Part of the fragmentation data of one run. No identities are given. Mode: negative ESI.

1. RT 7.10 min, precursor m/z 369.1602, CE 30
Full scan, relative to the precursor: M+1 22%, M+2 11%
mz=72.8866, height=11; mz=80.9729, height=11; mz=96.9028, height=11; mz=113.0775, height=10; mz=115.0592, height=10; mz=163.1137, height=100; mz=190.8940, height=10; mz=193.1244, height=87; mz=194.1273, height=12; mz=323.3342, height=40; mz=324.3382, height=12; mz=337.2204, height=29; mz=352.3760, height=12

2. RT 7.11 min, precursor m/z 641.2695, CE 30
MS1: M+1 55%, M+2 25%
mz=96.9604, height=2; mz=99.9263, height=3; mz=116.9290, height=100; mz=117.9291, height=4; mz=307.2054, height=4; mz=374.2390, height=6; mz=391.2345, height=2; mz=463.2755, height=39; mz=464.2768, height=4; mz=470.2157, height=3; mz=471.2133, height=3; mz=505.3228, height=34; mz=506.3262, height=5; mz=507.3223, height=2; mz=508.3240, height=4; mz=509.3237, height=2; mz=594.5448, height=3; mz=595.3726, height=2

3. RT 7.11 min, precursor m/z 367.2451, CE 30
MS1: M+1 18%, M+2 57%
mz=81.0447, height=99; mz=131.9312, height=94; mz=341.0232, height=100

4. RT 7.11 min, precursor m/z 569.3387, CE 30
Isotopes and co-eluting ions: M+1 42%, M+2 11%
mz=80.9656, height=3; mz=116.9293, height=2; mz=158.0901, height=1; mz=239.2023, height=7; mz=265.3135, height=1; mz=301.0839, height=2; mz=391.2355, height=60; mz=391.3020, height=2; mz=392.1420, height=2; mz=392.2377, height=100; mz=393.2362, height=80; mz=394.2364, height=6; mz=506.3243, height=4; mz=507.3284, height=4; mz=524.3330, height=2; mz=525.3331, height=6

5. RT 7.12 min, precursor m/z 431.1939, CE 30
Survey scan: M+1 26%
mz=65.0944, height=1; mz=100.9345, height=2; mz=124.9563, height=1; mz=160.9008, height=4; mz=162.9169, height=11; mz=177.9033, height=8; mz=178.9118, height=23; mz=179.9156, height=2; mz=253.8395, height=2; mz=316.2617, height=1; mz=413.1842, height=15; mz=431.1945, height=100

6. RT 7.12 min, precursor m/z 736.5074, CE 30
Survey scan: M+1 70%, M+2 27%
mz=78.9590, height=1; mz=81.9470, height=1; mz=116.9286, height=2; mz=152.9969, height=2; mz=153.9544, height=1; mz=241.2190, height=2; mz=255.2338, height=3; mz=256.2380, height=1; mz=267.2318, height=1; mz=269.2482, height=3; mz=270.2535, height=1; mz=277.2183, height=1; mz=279.2332, height=4; mz=280.2369, height=1; mz=374.2926, height=1; mz=514.1663, height=1; mz=665.5242, height=1; mz=736.5069, height=100

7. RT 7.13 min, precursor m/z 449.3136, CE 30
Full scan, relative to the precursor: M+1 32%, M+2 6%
mz=79.9576, height=48; mz=81.0392, height=32; mz=102.9949, height=31; mz=133.9029, height=30; mz=225.0069, height=35; mz=232.1094, height=32; mz=271.0336, height=71; mz=391.2175, height=100; mz=403.1270, height=30

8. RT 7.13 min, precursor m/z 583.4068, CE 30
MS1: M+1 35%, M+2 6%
mz=64.9232, height=1; mz=80.9655, height=8; mz=152.9962, height=2; mz=255.2338, height=1; mz=281.2512, height=3; mz=451.2031, height=8; mz=452.2021, height=1; mz=459.4589, height=44; mz=460.4613, height=6; mz=502.4657, height=3; mz=503.4490, height=100; mz=504.4524, height=18; mz=553.2529, height=3; mz=565.2883, height=7; mz=566.2882, height=2; mz=583.4006, height=8

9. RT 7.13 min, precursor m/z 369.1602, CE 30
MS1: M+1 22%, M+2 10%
mz=71.8975, height=22; mz=87.9364, height=22; mz=163.1128, height=41; mz=193.1231, height=32; mz=223.0284, height=31; mz=323.3345, height=100; mz=324.1616, height=26; mz=324.3388, height=35; mz=337.2163, height=26

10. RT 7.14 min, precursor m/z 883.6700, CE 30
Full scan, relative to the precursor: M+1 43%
mz=116.9292, height=13; mz=196.8952, height=6; mz=279.2337, height=13; mz=283.2653, height=9; mz=331.2648, height=7; mz=332.2697, height=4; mz=333.2802, height=6; mz=518.1987, height=9; mz=533.2219, height=11; mz=583.2086, height=8; mz=625.2565, height=14; mz=677.6237, height=4; mz=705.5012, height=100; mz=706.5041, height=20; mz=715.1335, height=6; mz=819.5864, height=27; mz=820.5866, height=7; mz=823.6725, height=8

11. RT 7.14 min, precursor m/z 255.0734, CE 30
mz=66.3653, height=87; mz=67.7698, height=78; mz=127.4967, height=99; mz=188.9109, height=100

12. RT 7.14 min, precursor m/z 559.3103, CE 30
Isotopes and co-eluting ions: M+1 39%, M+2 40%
mz=113.8479, height=18; mz=161.8629, height=21; mz=178.0831, height=16; mz=225.1883, height=18; mz=227.2025, height=33; mz=229.7710, height=20; mz=318.8828, height=17; mz=391.2349, height=100; mz=414.0504, height=20; mz=539.1613, height=21

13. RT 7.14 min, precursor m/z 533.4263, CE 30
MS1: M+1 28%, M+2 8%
mz=96.9604, height=6; mz=201.0412, height=1; mz=245.8318, height=1; mz=246.8309, height=1; mz=261.8188, height=1; mz=401.0439, height=1; mz=533.4261, height=100

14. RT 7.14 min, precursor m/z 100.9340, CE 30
mz=57.0347, height=1; mz=59.0141, height=1; mz=73.0298, height=2; mz=89.0873, height=1; mz=100.9341, height=100

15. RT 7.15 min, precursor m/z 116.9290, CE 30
mz=99.9262, height=2; mz=116.9291, height=100

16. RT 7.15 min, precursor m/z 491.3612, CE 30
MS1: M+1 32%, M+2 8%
mz=175.1173, height=2; mz=331.2682, height=3; mz=395.3898, height=2; mz=433.1549, height=2; mz=433.2031, height=2; mz=433.2650, height=100; mz=434.2668, height=14; mz=445.3584, height=3; mz=491.3644, height=3

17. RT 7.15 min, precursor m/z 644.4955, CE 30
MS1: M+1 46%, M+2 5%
mz=96.9605, height=7; mz=116.9289, height=1; mz=511.1663, height=1; mz=512.1707, height=4; mz=513.1707, height=1; mz=626.2620, height=1; mz=627.5216, height=4; mz=644.4955, height=100

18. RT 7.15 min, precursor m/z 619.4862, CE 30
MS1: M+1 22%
mz=96.9604, height=5; mz=241.2171, height=1; mz=350.2382, height=9; mz=351.2408, height=3; mz=352.2364, height=1; mz=392.2479, height=2; mz=393.2544, height=1; mz=511.1733, height=2; mz=539.5058, height=2; mz=559.4415, height=1; mz=583.3022, height=1; mz=619.4794, height=100

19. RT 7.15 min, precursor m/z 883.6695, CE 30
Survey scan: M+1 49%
mz=116.9288, height=37; mz=152.9964, height=10; mz=241.0121, height=31; mz=279.2340, height=28; mz=283.2647, height=55; mz=297.0396, height=14; mz=303.2332, height=50; mz=333.2811, height=28; mz=419.2591, height=15; mz=533.2225, height=10; mz=551.6188, height=9; mz=581.3152, height=12; mz=626.2546, height=11; mz=699.3085, height=8; mz=705.4944, height=43; mz=706.5043, height=100; mz=707.4985, height=14; mz=820.5890, height=41

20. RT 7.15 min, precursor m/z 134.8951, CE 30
mz=134.8666, height=4; mz=134.8952, height=100; mz=134.9169, height=1; mz=134.9221, height=1; mz=134.9393, height=1

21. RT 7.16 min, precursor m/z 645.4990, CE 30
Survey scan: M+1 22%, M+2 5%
mz=78.9594, height=1; mz=96.9605, height=14; mz=152.9967, height=1; mz=255.2341, height=1; mz=391.2369, height=1; mz=511.1751, height=1; mz=512.1729, height=1; mz=513.1691, height=5; mz=514.1699, height=1; mz=565.5220, height=1; mz=599.4781, height=1; mz=627.5234, height=17; mz=627.6556, height=1; mz=628.5311, height=2; mz=645.4998, height=100

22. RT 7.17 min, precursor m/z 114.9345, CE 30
mz=97.9317, height=2; mz=114.9345, height=100

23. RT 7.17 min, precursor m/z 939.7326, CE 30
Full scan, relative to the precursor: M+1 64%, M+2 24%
mz=116.9293, height=100; mz=117.9292, height=9; mz=141.9839, height=7; mz=255.2326, height=11; mz=279.2347, height=18; mz=441.9558, height=7; mz=528.2000, height=8; mz=542.2064, height=14; mz=668.2044, height=8; mz=746.5808, height=10; mz=823.6090, height=8

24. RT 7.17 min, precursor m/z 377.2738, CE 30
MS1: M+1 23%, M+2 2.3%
mz=51.3414, height=84; mz=66.2339, height=83; mz=68.5303, height=83; mz=83.8862, height=96; mz=168.1595, height=85; mz=210.3550, height=100

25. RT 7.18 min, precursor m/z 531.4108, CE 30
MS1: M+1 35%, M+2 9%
mz=59.0468, height=4; mz=79.9576, height=1; mz=96.9606, height=2; mz=116.9287, height=1; mz=200.8602, height=1; mz=244.8315, height=14; mz=244.8639, height=1; mz=245.8307, height=3; mz=246.8484, height=1; mz=259.8183, height=6; mz=260.8258, height=5; mz=261.8266, height=1; mz=277.8306, height=1; mz=396.1924, height=1; mz=467.1058, height=1; mz=495.0981, height=2; mz=513.1707, height=1; mz=531.4108, height=100

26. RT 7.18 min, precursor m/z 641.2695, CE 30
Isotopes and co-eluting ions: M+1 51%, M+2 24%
mz=99.9262, height=2; mz=114.9343, height=1; mz=116.9290, height=100; mz=117.9292, height=4; mz=307.2054, height=2; mz=376.2546, height=5; mz=463.1007, height=2; mz=463.2754, height=31; mz=464.2789, height=3; mz=470.2155, height=3; mz=471.2141, height=2; mz=505.3230, height=27; mz=506.3235, height=4; mz=507.3195, height=2; mz=508.3269, height=4; mz=579.3411, height=2; mz=594.5439, height=2; mz=595.3712, height=2

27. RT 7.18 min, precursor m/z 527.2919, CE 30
mz=98.0528, height=2; mz=100.8752, height=2; mz=116.9289, height=19; mz=152.9232, height=2; mz=210.2168, height=2; mz=271.8689, height=2; mz=376.1021, height=2; mz=391.2359, height=100; mz=391.3017, height=3; mz=392.2381, height=15; mz=393.2383, height=5; mz=394.2366, height=7; mz=463.2739, height=5; mz=465.2571, height=4; mz=481.2862, height=4

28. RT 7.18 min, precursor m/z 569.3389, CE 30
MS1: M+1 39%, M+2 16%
mz=391.2354, height=100; mz=392.2378, height=13; mz=505.3224, height=3; mz=523.3331, height=5; mz=524.3385, height=1

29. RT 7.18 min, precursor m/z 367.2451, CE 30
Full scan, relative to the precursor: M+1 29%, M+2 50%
mz=72.2998, height=98; mz=74.0646, height=93; mz=211.8482, height=100

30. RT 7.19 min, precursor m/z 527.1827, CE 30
mz=116.9292, height=19; mz=172.9438, height=2; mz=391.2357, height=100; mz=391.3005, height=3; mz=392.2386, height=11; mz=393.2371, height=7; mz=394.2374, height=7; mz=394.3012, height=2; mz=433.2637, height=2; mz=463.2765, height=5; mz=465.2572, height=3; mz=478.2591, height=2; mz=481.2873, height=7; mz=496.5896, height=2

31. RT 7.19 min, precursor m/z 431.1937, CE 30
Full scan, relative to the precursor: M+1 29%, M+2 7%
mz=90.9750, height=1; mz=96.9615, height=1; mz=100.9338, height=3; mz=124.0937, height=2; mz=160.9011, height=4; mz=162.9168, height=15; mz=177.9041, height=9; mz=178.9115, height=26; mz=205.9362, height=2; mz=292.7021, height=2; mz=413.1841, height=16; mz=414.1881, height=2; mz=428.6654, height=1; mz=431.1946, height=100

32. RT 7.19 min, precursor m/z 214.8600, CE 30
mz=103.0752, height=3; mz=114.9344, height=18; mz=116.9292, height=23; mz=134.0079, height=9; mz=197.8571, height=100; mz=214.8600, height=95

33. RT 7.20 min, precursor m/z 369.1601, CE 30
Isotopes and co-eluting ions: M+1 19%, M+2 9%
mz=96.9610, height=18; mz=168.9900, height=66; mz=209.0673, height=17; mz=314.3531, height=13; mz=323.1550, height=43; mz=323.3340, height=100; mz=351.2924, height=14

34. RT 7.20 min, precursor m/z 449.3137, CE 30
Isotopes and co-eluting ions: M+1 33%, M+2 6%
mz=50.0010, height=12; mz=72.9892, height=11; mz=271.0333, height=32; mz=353.3446, height=19; mz=391.2176, height=100; mz=393.1947, height=19; mz=405.2280, height=19

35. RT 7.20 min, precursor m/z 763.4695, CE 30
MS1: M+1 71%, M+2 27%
mz=99.9267, height=4; mz=116.9290, height=100; mz=117.9289, height=3; mz=152.9966, height=5; mz=255.2348, height=13; mz=269.2490, height=9; mz=281.2504, height=4; mz=283.2658, height=5; mz=295.2657, height=3; mz=391.2323, height=3; mz=554.5219, height=4; mz=583.2992, height=3; mz=584.3037, height=5; mz=585.3040, height=8; mz=627.5238, height=29; mz=628.5274, height=6; mz=629.5281, height=3; mz=630.5264, height=5

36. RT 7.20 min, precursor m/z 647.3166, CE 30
mz=78.9592, height=10; mz=96.9603, height=3; mz=116.9294, height=3; mz=152.9964, height=27; mz=241.2173, height=2; mz=255.2338, height=100; mz=256.2363, height=3; mz=269.2488, height=2; mz=346.9218, height=4; mz=388.9678, height=9; mz=391.2274, height=8; mz=409.2380, height=5; mz=469.2131, height=17; mz=470.2162, height=3; mz=583.2992, height=12; mz=619.4725, height=3; mz=628.5256, height=23; mz=629.5270, height=10

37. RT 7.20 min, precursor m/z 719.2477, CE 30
mz=78.9595, height=6; mz=116.9290, height=100; mz=117.9296, height=5; mz=152.9961, height=10; mz=171.0074, height=4; mz=227.2027, height=5; mz=239.2032, height=3; mz=241.2184, height=22; mz=253.2182, height=84; mz=254.2215, height=22; mz=255.2341, height=42; mz=267.2336, height=14; mz=281.2498, height=10; mz=282.2532, height=5; mz=483.2736, height=3; mz=628.5210, height=6; mz=643.5032, height=4; mz=673.5694, height=3

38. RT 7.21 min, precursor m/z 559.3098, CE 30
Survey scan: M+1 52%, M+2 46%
mz=80.9655, height=4; mz=96.9603, height=4; mz=100.9339, height=3; mz=116.9289, height=5; mz=225.1582, height=3; mz=225.1867, height=100; mz=225.2161, height=2; mz=226.1922, height=2; mz=227.2024, height=40; mz=239.2024, height=15; mz=244.8313, height=2; mz=319.1967, height=2; mz=333.2121, height=15; mz=391.2350, height=39; mz=392.2392, height=4; mz=505.3198, height=2; mz=523.3394, height=3; mz=559.3097, height=3

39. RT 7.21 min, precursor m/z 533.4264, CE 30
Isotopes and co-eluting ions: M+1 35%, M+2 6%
mz=96.9604, height=1; mz=201.0409, height=1; mz=246.8306, height=1; mz=261.8181, height=1; mz=533.4260, height=100

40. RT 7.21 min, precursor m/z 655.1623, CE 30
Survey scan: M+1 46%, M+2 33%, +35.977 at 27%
mz=80.9661, height=8; mz=91.0229, height=22; mz=116.9289, height=13; mz=165.0415, height=15; mz=241.2171, height=11; mz=255.2352, height=13; mz=309.3191, height=11; mz=355.3233, height=27; mz=388.9690, height=79; mz=389.9696, height=96; mz=390.2713, height=10; mz=390.9661, height=100; mz=398.3613, height=13; mz=410.3672, height=11; mz=503.0580, height=18; mz=504.0553, height=36; mz=505.0543, height=49; mz=608.5634, height=9

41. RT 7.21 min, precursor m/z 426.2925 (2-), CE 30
mz=96.9605, height=1; mz=119.0605, height=1; mz=426.2928, height=100; mz=453.5208, height=1; mz=834.9626, height=1

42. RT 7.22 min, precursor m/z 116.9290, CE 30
mz=99.9262, height=2; mz=116.9291, height=100

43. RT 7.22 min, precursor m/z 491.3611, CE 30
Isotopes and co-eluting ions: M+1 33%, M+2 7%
mz=331.2699, height=2; mz=395.3935, height=1; mz=433.1551, height=2; mz=433.2650, height=100; mz=434.2667, height=13; mz=445.3559, height=2

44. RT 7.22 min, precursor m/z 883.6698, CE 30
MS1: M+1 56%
mz=116.9292, height=14; mz=279.2340, height=11; mz=283.2656, height=8; mz=331.2656, height=5; mz=333.2816, height=5; mz=518.1964, height=10; mz=533.2206, height=12; mz=583.2097, height=7; mz=625.2565, height=16; mz=626.2579, height=5; mz=677.6312, height=5; mz=705.5013, height=100; mz=706.5029, height=23; mz=713.1299, height=5; mz=715.1303, height=7; mz=819.5875, height=25; mz=820.5905, height=8; mz=823.6701, height=7

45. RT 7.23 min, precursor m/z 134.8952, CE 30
mz=134.8667, height=4; mz=134.8952, height=100; mz=134.9168, height=1; mz=134.9221, height=1; mz=134.9397, height=1

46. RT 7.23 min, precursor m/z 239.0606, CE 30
mz=91.0226, height=6; mz=195.1400, height=1; mz=223.0292, height=100; mz=224.0293, height=7

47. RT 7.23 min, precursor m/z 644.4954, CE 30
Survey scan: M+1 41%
mz=96.9606, height=8; mz=97.9579, height=1; mz=116.9291, height=5; mz=117.9291, height=1; mz=118.9274, height=1; mz=152.9968, height=1; mz=311.2979, height=2; mz=312.3019, height=1; mz=383.3553, height=1; mz=511.1682, height=5; mz=512.1706, height=14; mz=513.1675, height=5; mz=626.2582, height=2; mz=627.5226, height=11; mz=644.4951, height=100

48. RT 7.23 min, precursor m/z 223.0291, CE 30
mz=74.9913, height=1; mz=223.0292, height=100

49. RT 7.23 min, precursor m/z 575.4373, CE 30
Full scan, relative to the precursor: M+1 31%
mz=63.9104, height=1; mz=63.9343, height=1; mz=63.9387, height=4; mz=96.9604, height=12; mz=131.8388, height=1; mz=239.2023, height=1; mz=240.2055, height=1; mz=241.2188, height=2; mz=310.9897, height=1; mz=333.2121, height=2; mz=334.2173, height=1; mz=443.0885, height=4; mz=444.0892, height=1; mz=461.0930, height=1; mz=495.4814, height=5; mz=496.4820, height=1; mz=563.1482, height=1; mz=575.4369, height=100

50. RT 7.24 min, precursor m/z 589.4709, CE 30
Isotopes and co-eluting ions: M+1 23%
mz=96.9610, height=1; mz=255.2339, height=3; mz=256.2374, height=1; mz=334.2135, height=1; mz=398.9513, height=1; mz=408.2488, height=1; mz=543.2560, height=1; mz=589.4725, height=100

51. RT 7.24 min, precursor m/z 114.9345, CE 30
mz=97.9318, height=2; mz=114.9346, height=100

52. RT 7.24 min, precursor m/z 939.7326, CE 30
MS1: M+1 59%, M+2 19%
mz=116.9290, height=100; mz=117.9293, height=15; mz=279.2361, height=9; mz=287.7508, height=8; mz=396.0530, height=10; mz=461.4630, height=7; mz=528.1915, height=11; mz=542.2131, height=9; mz=543.2099, height=12

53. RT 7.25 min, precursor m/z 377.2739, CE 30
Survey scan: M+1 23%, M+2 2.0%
mz=68.0953, height=88; mz=88.3389, height=89; mz=103.2918, height=97; mz=164.7998, height=100; mz=346.8912, height=94

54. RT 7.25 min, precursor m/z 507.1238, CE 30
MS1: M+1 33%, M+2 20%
mz=130.9810, height=10; mz=223.0304, height=15; mz=461.1002, height=100; mz=462.1032, height=28

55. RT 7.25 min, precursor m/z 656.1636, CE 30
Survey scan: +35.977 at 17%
mz=80.9658, height=11; mz=91.0225, height=49; mz=96.9603, height=10; mz=116.9287, height=20; mz=165.0417, height=31; mz=223.0292, height=10; mz=388.9699, height=36; mz=389.9702, height=30; mz=390.9674, height=100; mz=391.9680, height=29; mz=504.0669, height=9; mz=505.0568, height=26; mz=506.0538, height=18; mz=511.1703, height=11; mz=523.2473, height=18; mz=565.2953, height=11; mz=610.5770, height=25

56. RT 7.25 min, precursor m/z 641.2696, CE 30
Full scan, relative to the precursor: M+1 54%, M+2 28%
mz=78.9595, height=1; mz=99.9261, height=4; mz=116.9290, height=100; mz=117.9293, height=4; mz=307.2050, height=2; mz=463.1024, height=1; mz=463.2753, height=28; mz=464.2776, height=3; mz=470.2164, height=2; mz=471.2155, height=3; mz=505.3229, height=21; mz=506.3231, height=4; mz=507.3240, height=1; mz=508.3257, height=3; mz=509.3221, height=1; mz=579.3436, height=1; mz=594.5484, height=2; mz=595.3719, height=2

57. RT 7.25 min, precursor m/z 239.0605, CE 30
mz=91.0225, height=10; mz=223.0292, height=100; mz=224.0298, height=70; mz=225.0267, height=15

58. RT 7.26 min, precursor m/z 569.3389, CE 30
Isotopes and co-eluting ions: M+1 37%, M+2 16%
mz=391.2354, height=100; mz=392.2377, height=12; mz=505.3223, height=3; mz=523.3332, height=4

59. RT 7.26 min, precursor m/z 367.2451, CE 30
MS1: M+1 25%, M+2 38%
mz=50.9809, height=97; mz=51.5980, height=85; mz=62.7909, height=100; mz=73.6874, height=100; mz=131.1807, height=96

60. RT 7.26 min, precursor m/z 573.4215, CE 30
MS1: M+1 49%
mz=239.2026, height=100; mz=240.2064, height=6; mz=241.2182, height=2; mz=333.2119, height=25; mz=334.2154, height=2; mz=573.4155, height=7

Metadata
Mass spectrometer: Thermo Orbitrap Exploris 120
Preparation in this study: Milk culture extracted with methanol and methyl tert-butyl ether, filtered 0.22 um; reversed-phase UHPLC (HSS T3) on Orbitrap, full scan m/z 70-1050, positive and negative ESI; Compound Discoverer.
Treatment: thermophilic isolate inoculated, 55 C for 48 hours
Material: sterilized milk culture
Strain: isolate DR1
Group: thermophile
Method: negative ion mode
Study: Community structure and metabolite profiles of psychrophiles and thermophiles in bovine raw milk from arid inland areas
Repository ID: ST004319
